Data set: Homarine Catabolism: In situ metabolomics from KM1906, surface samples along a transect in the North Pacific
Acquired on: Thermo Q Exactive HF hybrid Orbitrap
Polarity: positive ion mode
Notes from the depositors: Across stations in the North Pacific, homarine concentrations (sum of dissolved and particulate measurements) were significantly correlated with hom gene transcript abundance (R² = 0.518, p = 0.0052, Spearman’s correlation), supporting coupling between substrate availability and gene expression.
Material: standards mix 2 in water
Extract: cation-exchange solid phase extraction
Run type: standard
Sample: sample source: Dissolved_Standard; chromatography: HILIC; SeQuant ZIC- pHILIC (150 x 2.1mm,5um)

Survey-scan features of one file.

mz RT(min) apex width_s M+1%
456.066 5.82 1.6e5 27 -
536.166 5.82 2.9e4 24 -
125.962 5.82 2.3e4 11 -
245.077 5.82 2.3e4 24 -
126.435 5.85 5.0e4 15 -
170.030 5.85 4.8e4 25 -
125.699 5.85 4.5e4 16 -
140.143 5.85 3.1e4 39 -
478.048 5.85 2.9e4 11 -
179.064 5.85 2.1e4 33 -
109.102 5.86 2.4e4 39 -
158.117 5.86 2.2e4 10 -
117.111 5.86 2.0e4 11 -
366.212 5.88 3.7e4 34 -
533.111 5.88 3.6e4 22 -
324.217 5.88 2.8e4 29 -
273.254 5.88 2.4e4 27 -
302.065 5.89 3.7e4 30 -
164.022 5.89 3.4e4 15 -
268.129 5.89 2.8e4 20 -
152.057 5.89 2.2e4 22 -
166.086 5.89 2.1e4 33 -
478.147 5.91 4.4e4 23 -
340.349 5.91 2.8e4 15 -
236.113 5.91 2.7e4 5 -
243.207 5.91 2.3e4 49 -
189.075 5.92 7.2e4 36 -
267.059 5.92 6.3e4 23 -
418.083 5.92 2.8e4 14 -
198.185 5.92 2.7e4 19 -
190.126 5.92 2.4e4 25 -
229.072 5.92 2.1e4 20 -
191.164 5.92 2.1e4 30 -
371.032 5.92 2.0e4 8 -
388.212 5.94 2.6e4 15 -
131.070 5.94 2.5e4 19 -
160.023 5.94 2.5e4 13 -
112.095 5.94 2.4e4 19 -
311.022 5.94 2.2e4 17 -
477.108 5.96 3.4e4 49 -
352.160 5.96 2.4e4 28 -
129.102 5.96 2.1e4 7 -
209.013 5.97 2.5e4 43 -
289.041 5.99 1.5e5 27 -
219.142 5.99 8.1e4 36 -
342.107 5.99 3.2e4 52 -
150.027 6.00 2.3e4 24 -
227.248 6.05 2.5e4 17 -
235.100 6.06 2.7e4 31 -
211.058 6.08 3.8e4 34 -
84.058 6.11 2.4e4 6 -
101.079 6.12 2.0e4 6 -
198.149 6.12 2.0e4 13 -
357.098 6.17 2.5e4 45 -
167.107 6.17 2.3e4 28 -
227.201 6.17 2.3e4 28 -
100.040 6.17 2.0e4 20 -
128.954 6.19 1.0e5 37 -
171.065 6.19 5.0e4 44 -
84.058 6.19 2.9e4 5 -
181.014 6.19 2.3e4 17 -
284.087 6.19 2.2e4 18 -
144.927 6.19 2.1e4 19 -
165.139 6.19 2.1e4 14 -
183.160 6.19 2.1e4 33 -
199.054 6.23 2.4e4 29 -
91.051 6.25 2.0e4 25 -
680.480 6.28 3.1e4 27 -
493.017 6.28 2.3e4 12 -
298.097 6.29 4.9e4 5 -
166.050 6.29 2.2e4 29 -
421.045 6.29 2.0e4 17 -
73.085 6.32 2.3e4 14 -
164.971 6.34 2.0e4 14 -
385.102 6.37 2.7e4 30 -
309.041 6.39 1.7e5 5 -
146.081 6.39 1.2e5 5 -
252.109 6.39 1.2e5 5 -
367.094 6.39 8.8e4 4 -
127.070 6.39 7.9e4 7 -
354.099 6.39 7.3e4 5 -
355.368 6.39 3.7e4 147 -
159.157 6.39 3.3e4 46 -
172.097 6.39 2.8e4 21 -
227.247 6.39 2.8e4 20 -
128.107 6.39 2.1e4 5 -
315.301 6.40 4.2e4 47 -
241.112 6.40 3.3e4 5 -
493.017 6.40 3.0e4 5 -
137.463 6.40 3.0e4 17 -
409.008 6.40 3.0e4 28 -
84.058 6.40 2.9e4 8 -
147.080 6.40 2.1e4 33 -
139.053 6.42 3.8e4 20 -
461.083 6.42 3.1e4 31 -
493.327 6.42 3.0e4 38 -
334.310 6.42 2.3e4 8 -
119.035 6.43 8.4e4 16 -
131.118 6.43 7.1e4 16 -
82.053 6.43 5.0e4 58 -
